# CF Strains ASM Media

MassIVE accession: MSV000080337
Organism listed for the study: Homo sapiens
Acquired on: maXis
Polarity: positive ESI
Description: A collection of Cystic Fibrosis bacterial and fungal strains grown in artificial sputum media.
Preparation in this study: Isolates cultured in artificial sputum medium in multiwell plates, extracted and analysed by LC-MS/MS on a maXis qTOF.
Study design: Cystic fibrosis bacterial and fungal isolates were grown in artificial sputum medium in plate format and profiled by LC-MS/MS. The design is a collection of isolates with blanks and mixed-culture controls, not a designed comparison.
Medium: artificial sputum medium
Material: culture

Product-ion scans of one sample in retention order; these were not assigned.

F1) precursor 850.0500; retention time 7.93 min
377.265 : 100
808.008 : 35
808.995 : 29
142.947 : 25
87.046 : 24
378.266 : 22
138.908 : 21
154.057 : 19
239.236 : 17
343.225 : 16

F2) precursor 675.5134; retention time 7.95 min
321.239 : 100
377.267 : 53
378.260 : 23
322.240 : 13
164.935 : 13
517.236 : 13
144.076 : 12
379.292 : 11
673.454 : 11
282.855 : 10

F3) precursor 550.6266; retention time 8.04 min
550.626 : 100
121.103 : 16
403.255 : 13
253.148 : 11
129.092 : 11
203.148 : 10
115.963 : 9
234.141 : 9
337.307 : 9
540.693 : 9

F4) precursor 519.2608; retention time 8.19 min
519.263 : 100
363.171 : 8
307.112 : 6
253.063 : 6
481.293 : 5
354.317 : 5
460.300 : 5
324.958 : 5
85.102 : 5
462.277 : 5

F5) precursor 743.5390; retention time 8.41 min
413.265 : 100
605.548 : 70
414.271 : 50
606.552 : 40
184.074 : 40
353.265 : 36
603.529 : 29
311.301 : 26
308.295 : 22
394.336 : 20

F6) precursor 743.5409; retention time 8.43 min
413.266 : 100
414.271 : 36
184.075 : 32
605.545 : 26
413.223 : 15
353.269 : 14
606.550 : 14
416.272 : 12
229.140 : 9
604.527 : 9

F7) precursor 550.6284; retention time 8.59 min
550.627 : 100
219.182 : 13
119.083 : 12
105.070 : 11
189.012 : 10
271.966 : 10
340.331 : 10
110.055 : 10
268.206 : 9
375.096 : 9

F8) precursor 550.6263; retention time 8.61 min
550.626 : 100
119.086 : 33
120.090 : 29
413.272 : 15
151.144 : 14
115.961 : 13
181.095 : 13
97.102 : 13
139.116 : 13
111.044 : 13

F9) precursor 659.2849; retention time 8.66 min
659.288 : 100
582.253 : 8
307.194 : 8
583.249 : 8
358.151 : 7
292.888 : 7
258.065 : 7
481.265 : 7
540.351 : 7
352.023 : 7

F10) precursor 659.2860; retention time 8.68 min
659.286 : 100
583.246 : 7
582.246 : 6
121.100 : 6
537.485 : 5
394.300 : 5
640.330 : 5
138.093 : 5
357.242 : 5
264.278 : 5

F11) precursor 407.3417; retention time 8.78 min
407.342 : 100
195.095 : 21
182.082 : 18
125.006 : 13
184.071 : 11
262.252 : 11
319.257 : 10
83.035 : 10
109.102 : 10
157.089 : 10

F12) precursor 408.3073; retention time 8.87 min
250.179 : 100
150.093 : 77
105.073 : 67
125.003 : 67
264.261 : 67
184.074 : 66
72.078 : 65
264.305 : 58
109.048 : 57
364.313 : 57

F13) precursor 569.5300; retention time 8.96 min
569.529 : 100
99.067 : 25
317.253 : 23
332.308 : 19
551.511 : 16
131.087 : 15
79.002 : 14
552.529 : 14
97.045 : 13
425.185 : 13

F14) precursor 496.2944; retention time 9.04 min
496.295 : 100
494.563 : 7
174.099 : 6
133.082 : 6
203.079 : 6
125.097 : 5
239.070 : 5
140.960 : 5
139.003 : 5
455.324 : 5

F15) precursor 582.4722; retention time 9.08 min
368.351 : 100
311.294 : 33
582.469 : 32
369.352 : 30
312.298 : 18
102.090 : 16
370.351 : 9
162.058 : 9
323.143 : 9
397.366 : 9

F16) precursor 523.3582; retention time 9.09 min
523.361 : 100
243.231 : 41
242.283 : 40
211.096 : 29
97.107 : 27
262.043 : 27
185.081 : 27
254.164 : 27
267.161 : 26
95.083 : 25

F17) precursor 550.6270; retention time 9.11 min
550.624 : 100
276.155 : 15
268.306 : 14
462.965 : 12
303.227 : 11
255.100 : 11
264.290 : 10
494.008 : 10
177.118 : 10
266.999 : 10

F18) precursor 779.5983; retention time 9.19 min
421.292 : 100
422.296 : 22
381.297 : 21
184.073 : 19
693.995 : 16
185.079 : 11
385.243 : 8
694.987 : 8
391.353 : 7
413.273 : 7

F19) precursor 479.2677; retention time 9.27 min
479.269 : 100
97.064 : 8
442.257 : 7
455.510 : 7
184.957 : 7
184.889 : 7
441.300 : 6
149.023 : 6
387.321 : 6
163.145 : 6

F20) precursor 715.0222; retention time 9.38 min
577.520 : 100
117.090 : 39
578.529 : 30
233.176 : 29
215.147 : 28
291.213 : 26
175.131 : 21
283.256 : 20
177.115 : 16
712.625 : 15

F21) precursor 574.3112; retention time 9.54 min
116.016 : 100
543.269 : 50
445.197 : 46
403.202 : 31
361.135 : 27
242.986 : 22
544.270 : 22
368.141 : 21
446.196 : 20
487.205 : 20

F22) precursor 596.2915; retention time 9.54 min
596.294 : 100
497.279 : 21
311.306 : 21
310.310 : 18
594.428 : 13
593.601 : 12
264.267 : 11
309.333 : 11
552.380 : 10
538.388 : 10

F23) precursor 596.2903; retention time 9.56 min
596.289 : 100
310.308 : 49
177.107 : 25
497.283 : 23
311.299 : 22
327.334 : 21
537.313 : 18
350.324 : 16
260.164 : 16
304.253 : 15

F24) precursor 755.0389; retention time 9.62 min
186.125 : 100
117.090 : 53
184.073 : 37
421.306 : 29
233.174 : 26
413.268 : 24
752.505 : 19
175.136 : 19
166.086 : 19
157.105 : 18

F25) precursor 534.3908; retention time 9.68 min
534.391 : 100
410.337 : 34
405.173 : 31
282.278 : 30
107.049 : 27
414.335 : 24
411.339 : 22
519.395 : 22
516.379 : 21
517.387 : 20

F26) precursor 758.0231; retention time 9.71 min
184.073 : 100
186.128 : 15
331.223 : 10
711.959 : 9
314.275 : 9
713.959 : 8
233.179 : 8
754.539 : 8
661.613 : 7
87.042 : 7

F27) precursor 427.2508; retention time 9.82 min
179.001 : 100
213.004 : 89
194.995 : 82
197.010 : 70
229.001 : 64
427.250 : 61
164.985 : 58
214.986 : 56
198.991 : 53
180.980 : 52

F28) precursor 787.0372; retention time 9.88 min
184.073 : 100
787.031 : 32
233.175 : 22
415.326 : 16
175.133 : 15
186.125 : 14
302.204 : 13
784.059 : 12
689.658 : 12
605.559 : 11

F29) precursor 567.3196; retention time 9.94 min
567.318 : 100
282.279 : 24
310.311 : 22
565.343 : 21
311.297 : 12
284.282 : 10
281.297 : 10
426.406 : 9
328.337 : 9
478.852 : 8

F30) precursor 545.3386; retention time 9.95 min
363.173 : 100
307.109 : 56
251.043 : 46
419.233 : 40
364.170 : 36
308.110 : 17
507.295 : 15
433.212 : 12
542.565 : 10
364.226 : 9

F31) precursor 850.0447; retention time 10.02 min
808.004 : 100
808.995 : 33
850.048 : 19
125.132 : 17
185.073 : 15
448.373 : 15
249.066 : 14
338.344 : 14
106.964 : 13
121.103 : 13

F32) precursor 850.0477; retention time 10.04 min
807.998 : 100
184.071 : 30
809.002 : 28
810.023 : 18
850.039 : 16
248.032 : 16
371.343 : 15
131.074 : 14
247.250 : 14
117.088 : 14

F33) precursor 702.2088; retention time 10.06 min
355.067 : 100
223.062 : 76
359.025 : 53
299.062 : 38
300.061 : 31
371.102 : 30
266.995 : 22
297.085 : 20
357.066 : 16
429.089 : 15

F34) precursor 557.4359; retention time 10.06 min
557.437 : 100
457.288 : 21
554.575 : 14
87.044 : 11
203.059 : 11
217.042 : 11
231.128 : 11
123.117 : 10
502.319 : 10
538.337 : 10

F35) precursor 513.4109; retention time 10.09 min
513.413 : 100
256.260 : 12
511.371 : 11
123.116 : 11
401.221 : 11
73.914 : 9
319.729 : 9
283.260 : 9
213.092 : 8
124.087 : 8

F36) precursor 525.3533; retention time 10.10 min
522.596 : 100
525.353 : 83
523.600 : 43
86.098 : 14
497.269 : 13
283.279 : 13
117.053 : 12
240.193 : 12
311.294 : 12
254.212 : 12

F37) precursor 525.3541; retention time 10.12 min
522.592 : 100
523.598 : 49
525.357 : 46
365.171 : 15
322.315 : 12
381.330 : 10
509.423 : 10
129.070 : 10
411.012 : 9
475.404 : 9

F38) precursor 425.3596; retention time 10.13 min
425.357 : 100
133.093 : 16
132.100 : 14
105.072 : 13
210.091 : 12
66.037 : 11
121.103 : 11
282.270 : 11
323.304 : 11
139.111 : 10

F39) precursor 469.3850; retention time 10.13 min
469.385 : 100
440.293 : 12
466.525 : 10
204.137 : 10
368.348 : 9
186.906 : 8
79.052 : 8
441.302 : 8
191.177 : 8
213.002 : 8

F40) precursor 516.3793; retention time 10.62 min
514.541 : 100
125.132 : 80
238.121 : 73
276.082 : 73
250.121 : 68
498.370 : 67
265.070 : 62
133.082 : 60
236.107 : 59
189.135 : 58

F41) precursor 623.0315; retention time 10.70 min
623.033 : 100
540.003 : 100
477.991 : 39
558.011 : 36
541.011 : 31
455.985 : 22
475.994 : 22
413.981 : 21
373.955 : 19
416.962 : 17

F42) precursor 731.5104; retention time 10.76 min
184.073 : 100
87.060 : 23
157.120 : 21
526.513 : 21
195.144 : 18
267.204 : 17
322.315 : 15
353.259 : 14
582.215 : 14
195.003 : 14

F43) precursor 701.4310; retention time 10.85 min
701.430 : 100
264.270 : 32
579.990 : 23
175.130 : 18
56.992 : 16
145.089 : 15
195.064 : 15
232.132 : 14
339.277 : 14
676.103 : 14

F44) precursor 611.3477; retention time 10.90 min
313.181 : 100
554.393 : 33
553.389 : 31
314.190 : 28
264.271 : 16
609.336 : 16
127.074 : 13
213.844 : 13
283.243 : 11
83.059 : 11

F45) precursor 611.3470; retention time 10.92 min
313.181 : 100
553.389 : 75
314.180 : 29
263.193 : 29
554.397 : 28
609.334 : 22
313.357 : 12
157.119 : 12
87.042 : 11
299.061 : 11

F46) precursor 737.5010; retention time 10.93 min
184.074 : 100
735.443 : 33
734.574 : 28
734.534 : 17
391.888 : 17
205.045 : 15
269.255 : 15
451.430 : 14
623.383 : 14
674.610 : 14

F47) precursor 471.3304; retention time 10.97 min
471.330 : 100
268.141 : 17
215.788 : 15
136.077 : 15
187.077 : 14
429.265 : 12
414.283 : 12
469.358 : 12
189.945 : 12
182.892 : 11

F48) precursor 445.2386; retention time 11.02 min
445.244 : 100
399.237 : 31
107.091 : 20
161.131 : 18
396.367 : 16
405.311 : 16
443.337 : 15
385.254 : 15
400.235 : 15
179.105 : 14

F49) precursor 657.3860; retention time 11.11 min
241.061 : 100
213.066 : 15
242.067 : 14
345.010 : 7
309.253 : 7
400.350 : 6
402.394 : 6
488.382 : 6
187.047 : 6
310.310 : 6

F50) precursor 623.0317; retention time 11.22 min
623.033 : 100
540.005 : 89
477.989 : 61
455.985 : 43
264.268 : 28
558.015 : 28
353.968 : 25
475.987 : 25
413.975 : 24
331.954 : 24

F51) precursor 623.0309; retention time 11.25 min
623.031 : 100
540.009 : 64
477.990 : 37
475.994 : 36
415.972 : 28
558.013 : 25
619.364 : 24
331.950 : 23
541.002 : 21
511.263 : 18

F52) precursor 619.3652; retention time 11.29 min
540.003 : 100
619.365 : 86
477.994 : 79
558.010 : 46
264.266 : 32
455.982 : 31
413.972 : 25
393.975 : 24
125.992 : 23
248.991 : 20

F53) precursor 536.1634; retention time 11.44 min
282.279 : 100
299.061 : 52
281.053 : 36
262.251 : 33
149.045 : 33
281.294 : 27
300.068 : 25
167.056 : 21
283.277 : 18
324.013 : 17

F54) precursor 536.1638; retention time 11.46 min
282.279 : 100
299.063 : 71
223.064 : 50
281.055 : 33
503.101 : 29
281.296 : 26
300.067 : 26
301.064 : 25
518.485 : 23
426.790 : 22

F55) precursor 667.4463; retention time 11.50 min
629.372 : 100
630.372 : 38
495.268 : 31
551.328 : 28
496.270 : 22
80.953 : 17
439.209 : 17
626.390 : 15
87.046 : 14
164.928 : 14

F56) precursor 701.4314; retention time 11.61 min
701.426 : 100
698.645 : 13
291.122 : 12
359.202 : 12
99.086 : 10
139.076 : 10
311.291 : 10
285.012 : 9
603.517 : 9
683.724 : 9

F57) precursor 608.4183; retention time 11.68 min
608.416 : 100
117.094 : 15
417.243 : 15
465.930 : 15
573.953 : 14
269.095 : 14
605.401 : 14
167.033 : 13
87.044 : 12
487.324 : 12

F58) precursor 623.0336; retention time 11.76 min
623.033 : 100
540.006 : 60
558.013 : 45
475.996 : 35
477.992 : 27
574.358 : 24
264.272 : 23
393.969 : 19
621.394 : 17
289.942 : 17

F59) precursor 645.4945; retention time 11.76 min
608.420 : 100
576.500 : 12
207.122 : 9
265.329 : 9
287.312 : 8
577.488 : 8
530.363 : 8
262.259 : 8
264.272 : 8
474.305 : 7

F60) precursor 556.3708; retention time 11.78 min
264.269 : 100
252.268 : 23
265.268 : 21
107.087 : 15
282.282 : 14
327.213 : 7
519.369 : 7
268.789 : 7
283.280 : 7
213.929 : 7

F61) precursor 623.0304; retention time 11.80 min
623.032 : 100
540.004 : 98
477.984 : 51
393.968 : 31
620.372 : 30
541.002 : 27
331.944 : 22
475.991 : 21
340.362 : 17
288.992 : 16

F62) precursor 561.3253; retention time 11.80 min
561.325 : 100
559.377 : 61
559.526 : 24
515.323 : 16
519.364 : 15
118.085 : 14
230.219 : 14
168.134 : 14
202.808 : 14
101.067 : 13

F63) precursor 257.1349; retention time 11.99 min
175.062 : 100
186.055 : 48
188.071 : 41
215.134 : 19
146.062 : 18
158.055 : 17
68.084 : 17
130.063 : 15
146.097 : 15
156.079 : 15

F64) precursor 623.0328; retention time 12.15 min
623.036 : 100
540.005 : 99
477.997 : 51
558.018 : 46
619.391 : 38
620.363 : 34
413.979 : 29
541.000 : 22
394.968 : 21
357.351 : 18

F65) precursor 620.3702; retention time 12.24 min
540.007 : 100
558.018 : 38
248.975 : 33
617.391 : 30
415.968 : 22
331.952 : 21
455.993 : 19
477.987 : 19
434.926 : 18
228.987 : 17

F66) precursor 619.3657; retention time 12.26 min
540.005 : 100
619.364 : 62
331.956 : 57
573.362 : 38
393.967 : 35
477.989 : 31
272.937 : 27
351.955 : 26
150.100 : 25
574.372 : 25

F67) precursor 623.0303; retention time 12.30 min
540.001 : 100
623.031 : 71
619.368 : 26
455.974 : 24
475.990 : 23
621.364 : 22
477.988 : 21
621.421 : 20
393.981 : 20
87.046 : 18

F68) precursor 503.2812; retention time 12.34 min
503.280 : 100
457.283 : 17
369.228 : 16
90.991 : 13
122.056 : 12
223.141 : 12
391.140 : 12
365.107 : 12
501.410 : 12
276.251 : 11

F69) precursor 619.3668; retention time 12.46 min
619.370 : 100
477.990 : 64
267.947 : 22
558.018 : 22
289.941 : 21
345.187 : 21
475.997 : 21
90.976 : 20
432.000 : 20
540.980 : 20

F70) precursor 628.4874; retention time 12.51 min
560.504 : 100
561.501 : 54
562.495 : 13
283.169 : 12
111.048 : 11
403.199 : 11
379.234 : 10
485.277 : 9
375.246 : 9
554.991 : 9

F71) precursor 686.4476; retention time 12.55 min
560.501 : 100
561.503 : 24
684.595 : 16
560.681 : 14
683.416 : 14
329.164 : 13
270.986 : 13
472.795 : 13
319.211 : 11
89.062 : 10

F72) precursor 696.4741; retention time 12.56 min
560.501 : 100
561.497 : 27
694.622 : 12
207.122 : 8
77.055 : 8
161.131 : 7
473.274 : 7
299.147 : 7
189.100 : 6
300.289 : 6

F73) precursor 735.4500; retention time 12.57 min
735.450 : 100
184.072 : 90
560.504 : 41
243.150 : 23
131.035 : 21
561.524 : 20
131.069 : 19
185.068 : 18
260.164 : 17
649.427 : 17

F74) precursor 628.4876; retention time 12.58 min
560.501 : 100
561.504 : 35
562.506 : 19
561.556 : 5
563.505 : 4

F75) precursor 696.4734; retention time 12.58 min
560.501 : 100
561.507 : 28
562.522 : 13
422.337 : 9
339.300 : 9
694.631 : 9
215.143 : 9
571.674 : 8
694.481 : 8
503.584 : 8

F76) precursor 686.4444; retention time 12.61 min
560.501 : 100
561.506 : 70
562.500 : 18
239.055 : 17
231.091 : 15
570.415 : 14
278.280 : 12
683.638 : 12
87.042 : 12
196.907 : 12

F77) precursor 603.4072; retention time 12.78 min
603.408 : 100
537.393 : 27
177.125 : 25
601.530 : 17
601.598 : 13
385.762 : 12
321.121 : 11
561.411 : 11
404.398 : 10
317.261 : 10

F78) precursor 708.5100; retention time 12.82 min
607.389 : 100
663.452 : 88
495.263 : 69
608.392 : 67
551.329 : 53
664.457 : 48
552.330 : 44
609.397 : 20
496.266 : 19
665.459 : 18

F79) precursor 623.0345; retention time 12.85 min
540.009 : 100
623.038 : 62
620.383 : 33
475.987 : 29
264.267 : 26
558.015 : 25
477.993 : 21
542.012 : 20
455.996 : 18
361.973 : 18

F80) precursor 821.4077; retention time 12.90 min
685.434 : 100
686.434 : 26
687.453 : 25
313.698 : 18
158.192 : 17
214.170 : 16
536.086 : 16
453.371 : 14
119.005 : 13
510.819 : 12

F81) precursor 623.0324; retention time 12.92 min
623.029 : 100
540.011 : 66
558.018 : 59
125.995 : 43
415.970 : 33
413.976 : 26
620.362 : 26
289.980 : 26
204.974 : 25
621.399 : 23

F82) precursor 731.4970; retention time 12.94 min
686.440 : 100
687.441 : 74
688.441 : 23
685.432 : 8
184.074 : 6
728.466 : 4
727.964 : 4

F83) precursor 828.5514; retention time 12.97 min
166.099 : 100
165.110 : 27
167.105 : 23
226.952 : 14
47.037 : 14
443.262 : 12
824.556 : 12
313.734 : 11
162.071 : 11
685.433 : 11

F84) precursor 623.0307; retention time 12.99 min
623.034 : 100
264.265 : 86
540.010 : 66
620.367 : 49
621.368 : 40
457.979 : 38
415.969 : 35
393.961 : 31
455.983 : 29
392.920 : 26

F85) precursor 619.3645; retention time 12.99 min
619.365 : 100
540.006 : 85
558.020 : 48
477.990 : 45
455.985 : 45
264.272 : 43
393.965 : 41
413.986 : 31
265.266 : 31
89.051 : 29

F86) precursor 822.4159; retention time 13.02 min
685.432 : 100
686.434 : 44
686.494 : 17
255.148 : 14
165.111 : 13
687.443 : 13
353.349 : 13
591.379 : 13
158.060 : 13
162.010 : 12

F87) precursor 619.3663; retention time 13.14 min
540.007 : 100
619.358 : 81
558.018 : 66
264.266 : 54
455.988 : 54
282.283 : 52
393.973 : 44
477.989 : 43
616.569 : 38
541.010 : 33

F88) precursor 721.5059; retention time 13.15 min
685.436 : 100
495.263 : 13
551.335 : 10
184.073 : 7
607.388 : 7
577.521 : 6
686.438 : 6
199.063 : 6
664.450 : 6
580.548 : 6

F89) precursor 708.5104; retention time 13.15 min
551.328 : 100
607.391 : 86
495.264 : 68
663.454 : 65
608.392 : 63
552.327 : 50
664.456 : 37
439.202 : 18
708.500 : 14
496.263 : 13

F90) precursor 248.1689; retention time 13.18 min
124.087 : 100
148.086 : 28
125.090 : 20
107.060 : 19
83.062 : 13
147.081 : 12
136.112 : 11
84.058 : 11
165.114 : 9
149.093 : 8

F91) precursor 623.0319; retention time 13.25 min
623.033 : 100
540.007 : 67
331.955 : 22
558.014 : 19
477.993 : 17
393.966 : 15
475.990 : 15
415.972 : 12
264.266 : 11
455.982 : 10

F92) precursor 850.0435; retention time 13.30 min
808.001 : 100
184.073 : 24
809.007 : 24
183.123 : 20
850.049 : 20
397.373 : 15
289.926 : 14
434.885 : 14
173.020 : 13
121.098 : 13

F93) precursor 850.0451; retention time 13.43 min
807.997 : 100
809.001 : 20
674.821 : 13
808.096 : 13
732.443 : 12
504.954 : 11
196.954 : 10
385.242 : 9
809.069 : 9
390.771 : 9

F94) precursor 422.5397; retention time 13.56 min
149.013 : 100
131.002 : 89
313.204 : 78
356.832 : 70
146.982 : 64
312.948 : 64
258.164 : 62
377.065 : 61
192.932 : 60
223.099 : 60

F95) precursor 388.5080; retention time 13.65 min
149.024 : 100
130.999 : 12
146.975 : 12
293.082 : 12
54.048 : 12
184.978 : 12
342.238 : 11
347.184 : 11
341.816 : 11
123.117 : 11

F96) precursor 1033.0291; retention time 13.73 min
943.988 : 100
944.996 : 42
622.042 : 22
526.503 : 21
115.036 : 21
413.266 : 16
410.915 : 13
816.981 : 13
922.008 : 13
808.978 : 13

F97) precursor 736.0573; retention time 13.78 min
644.011 : 100
645.016 : 29
622.034 : 27
291.987 : 17
485.854 : 17
486.372 : 15
581.467 : 13
586.270 : 13
552.296 : 12
135.003 : 12

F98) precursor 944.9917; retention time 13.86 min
944.987 : 100
304.121 : 39
573.332 : 38
442.436 : 37
922.985 : 37
516.883 : 34
553.913 : 32
484.876 : 31
644.880 : 31
341.173 : 30

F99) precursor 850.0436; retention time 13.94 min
807.999 : 100
809.000 : 19
469.851 : 10
493.535 : 9
729.132 : 9
167.022 : 9
204.220 : 9
674.764 : 8
804.574 : 8
469.498 : 8
